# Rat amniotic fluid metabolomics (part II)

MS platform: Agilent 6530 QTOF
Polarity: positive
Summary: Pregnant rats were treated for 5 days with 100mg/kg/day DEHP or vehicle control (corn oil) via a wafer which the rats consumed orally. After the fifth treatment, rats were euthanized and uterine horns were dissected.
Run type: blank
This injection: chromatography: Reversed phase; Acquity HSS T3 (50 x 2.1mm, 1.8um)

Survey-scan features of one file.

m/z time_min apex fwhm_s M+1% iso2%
384.205 12.54 3.8e3 4 36 -
532.754 12.55 3.7e3 6 60 -
619.336 12.56 8.4e3 4 75 -
619.836 12.57 5.7e3 6 49 -
312.217 12.57 3.6e3 5 - -
312.068 12.59 4.6e3 5 - -
299.112 12.69 6.9e3 5 20 -
681.851 12.74 2.1e4 5 39 -
482.735 12.74 8.2e3 5 52 -
501.707 12.74 4.4e3 5 55 -
553.476 12.74 3.8e3 5 - -
687.592 12.74 3.6e3 5 50 -
691.587 12.75 4.7e3 6 48 -
676.668 12.75 4.5e3 6 132 -
501.710 12.76 4.5e3 6 54 -
553.266 12.76 4.5e3 6 18 -
552.259 12.77 2.4e4 6 35 -
552.008 12.77 2.1e4 5 78 -
735.677 12.77 7.1e3 5 112 -
556.001 12.77 5.4e3 5 64 -
442.005 12.77 3.8e3 5 - -
730.355 12.78 8.4e3 5 116 -
556.252 12.78 4.7e3 5 20 -
442.010 12.78 4.7e3 5 - -
302.233 12.86 9.2e3 10 20 -
492.228 12.90 1.4e4 5 83 -
729.856 12.90 3.7e3 5 44 -
792.193 12.94 6.6e3 5 - -
792.392 12.94 4.7e3 6 - -
989.744 12.94 3.7e3 6 - -
655.529 12.95 2.7e4 6 11 -
819.412 12.95 2.4e4 6 10 -
819.163 12.95 2.3e4 6 74 -
655.329 12.95 1.3e4 6 48 -
818.913 12.95 1.3e4 6 75 -
656.129 12.95 1.2e4 6 - -
791.993 12.95 8.0e3 6 - -
791.792 12.95 6.4e3 6 - -
655.729 12.96 2.8e4 5 - -
655.929 12.96 1.9e4 6 - -
663.319 12.96 5.4e3 6 13 -
663.517 12.96 4.5e3 5 - -
663.119 12.97 5.4e3 5 16 -
225.112 13.00 3.8e3 3 - -
332.243 13.01 5.8e3 5 25 -
314.233 13.02 4.0e3 6 31 -
321.066 13.04 6.4e3 6 24 -
138.034 13.05 1.6e4 6 - -
191.107 13.06 1.6e4 5 15 -
205.122 13.06 1.3e4 5 18 -
275.061 13.06 1.3e4 5 18 17
254.141 13.06 1.1e4 5 19 -
158.547 13.06 7.4e3 6 - -
237.114 13.06 4.9e3 12 - -
307.088 13.07 2.0e4 5 17 5
240.160 13.07 1.6e4 5 14 -
224.127 13.10 3.9e3 6 - -
591.319 13.11 6.9e3 5 45 -
354.053 13.17 3.8e3 5 - -
332.071 13.17 1.2e4 5 21 9
593.333 13.20 4.9e3 6 40 14
302.233 13.20 4.2e3 8 26 -
609.327 13.22 4.0e3 6 39 -
177.126 13.22 3.6e3 5 - -
609.078 13.22 3.9e3 5 77 -
237.104 13.36 1.5e4 5 17 -
595.350 13.42 5.6e3 5 44 17
369.146 13.44 1.1e4 6 24 -
361.202 13.45 6.0e3 5 - -
347.161 13.53 1.9e4 5 22 -
236.072 13.53 5.7e3 5 - -
482.995 13.57 1.1e4 5 74 -
483.246 13.57 1.1e4 5 - -
946.010 13.57 5.9e3 5 113 -
643.659 13.57 5.9e3 5 100 -
648.283 13.67 1.0e4 5 47 -
648.034 13.67 8.0e3 5 112 -
851.063 13.67 1.6e4 5 135 -
464.218 13.67 1.1e4 4 30 8
858.390 13.67 9.6e3 4 130 -
863.710 13.67 4.7e3 4 136 -
728.869 13.73 1.1e4 7 51 -
583.496 13.73 6.2e3 6 - -
583.696 13.73 4.3e3 6 - -
583.295 13.74 6.7e3 6 - -
728.620 13.75 6.7e3 6 141 -
583.096 13.75 5.0e3 6 19 -
225.113 13.76 6.4e3 5 - -
143.996 13.91 6.3e3 168 - -
142.967 13.96 6.5e3 289 - -
347.161 13.97 2.1e4 5 20 -
369.143 13.97 4.7e3 5 24 -
565.262 14.02 3.7e3 5 34 -
315.134 14.07 7.2e3 5 - -
337.105 14.07 4.4e3 23 - -
689.844 14.08 5.6e3 6 50 -
128.018 14.08 4.9e3 6 - -
689.595 14.08 3.9e3 5 129 -
148.534 14.09 6.5e3 5 - -
502.295 14.11 5.2e3 5 37 -
670.992 14.16 8.6e3 5 121 -
513.233 14.16 7.6e3 5 10 -
683.642 14.16 7.4e3 5 115 -
678.321 14.16 6.2e3 5 139 -
512.984 14.16 5.8e3 5 80 -
241.142 14.17 6.2e3 7 15 -
209.116 14.17 3.7e3 9 - -
338.231 14.20 4.2e3 5 27 -
248.168 14.21 4.2e3 5 - -
277.107 14.21 4.2e3 5 - -
310.142 14.26 6.9e3 5 17 -
172.563 14.27 4.9e3 5 - -
265.144 14.28 1.2e4 5 21 -
287.126 14.28 6.7e3 5 18 -
151.075 14.28 5.1e3 6 - -
247.133 14.28 4.9e3 5 - -
264.136 14.28 4.2e3 5 - -
304.263 14.31 5.8e3 6 27 -
197.115 14.32 5.6e3 6 15 -
213.146 14.42 6.4e3 5 - -
314.234 14.43 2.3e4 5 20 4
563.247 14.47 4.0e3 5 38 -
315.135 14.47 8.0e3 5 27 -
337.107 14.47 3.6e3 79 20 -
182.118 14.54 6.0e3 6 - -
261.111 14.56 1.3e4 7 16 -
301.142 14.60 4.4e3 6 - -
358.260 14.63 7.3e3 6 24 6
191.164 14.63 3.9e3 6 - -
238.178 14.70 4.9e3 4 - -
321.132 14.73 6.6e3 5 16 -
284.092 14.76 4.1e3 4 26 -
389.165 14.77 5.1e3 5 31 44
172.977 14.86 2.1e4 680 - -
277.142 14.88 3.9e3 14 23 -
132.003 14.89 4.8e3 659 - -
209.117 14.97 5.8e3 5 - -
143.995 15.00 6.4e3 64 - -
177.058 15.00 5.3e3 5 - -
151.557 15.10 4.2e3 5 - -
657.685 15.10 4.0e3 5 37 -
334.238 15.10 3.6e3 5 32 -
658.018 15.13 4.1e3 6 61 -
490.208 15.18 5.2e3 5 30 11
273.110 15.20 2.0e4 5 15 -
233.119 15.22 5.0e3 5 - -
182.985 15.23 9.8e3 667 13 -
186.989 15.25 3.6e3 38 - -
110.009 15.26 6.8e3 430 - -
158.154 15.27 1.8e4 6 11 -
180.136 15.28 1.6e4 5 11 -
419.175 15.30 4.7e3 6 33 11
254.176 15.33 6.0e3 5 - -
259.131 15.34 2.6e4 5 17 -
328.249 15.34 1.9e4 5 21 -
219.138 15.35 3.7e3 5 - -
616.256 15.36 3.6e3 6 57 -
583.255 15.37 4.8e3 5 - -
480.174 15.38 9.4e3 11 27 13
448.148 15.38 5.7e3 10 29 -
489.174 15.38 2.3e4 10 29 12
271.206 15.39 1.2e4 13 26 -
292.206 15.39 3.7e3 4 - -
413.139 15.40 9.0e3 11 - -
328.249 15.48 1.2e4 5 - -
310.108 15.48 7.0e3 5 24 -
97.970 15.48 5.6e3 284 - -
265.177 15.53 4.1e3 8 17 -
251.127 15.54 4.0e3 5 16 -
374.024 15.63 6.3e3 5 25 -
127.985 15.68 4.5e3 243 - -
247.131 15.70 3.9e3 10 - -
130.534 15.71 7.7e3 5 - -
151.540 15.71 6.6e3 5 23 -
260.082 15.72 2.6e4 4 28 -
325.061 15.72 2.3e4 5 - -
279.057 15.72 1.7e4 5 12 -
320.081 15.72 1.4e4 5 19 -
139.052 15.72 8.8e3 5 - -
336.054 15.72 8.3e3 5 - -
285.072 15.72 5.6e3 6 - -
241.108 15.73 1.5e4 5 12 -
118.036 15.73 1.3e4 5 - -
519.156 15.73 1.2e4 4 27 -
326.051 15.73 1.2e4 8 - -
380.131 15.73 5.5e3 4 41 -
759.252 15.73 3.9e3 3 43 -
509.150 15.75 1.6e4 4 30 7
255.081 15.76 1.5e4 4 33 -
255.156 15.76 5.8e3 3 - -
739.244 15.76 4.8e3 3 49 14
277.142 15.77 1.4e4 5 16 -
274.185 15.77 5.7e3 5 29 -
185.097 15.78 1.5e4 6 16 -
269.053 15.78 6.2e3 5 - -
369.079 15.78 5.9e3 5 - -
250.076 15.78 2.4e4 4 31 -
351.103 15.78 2.0e4 5 23 5
253.085 15.78 2.0e4 6 17 -
230.094 15.78 1.5e4 6 - -
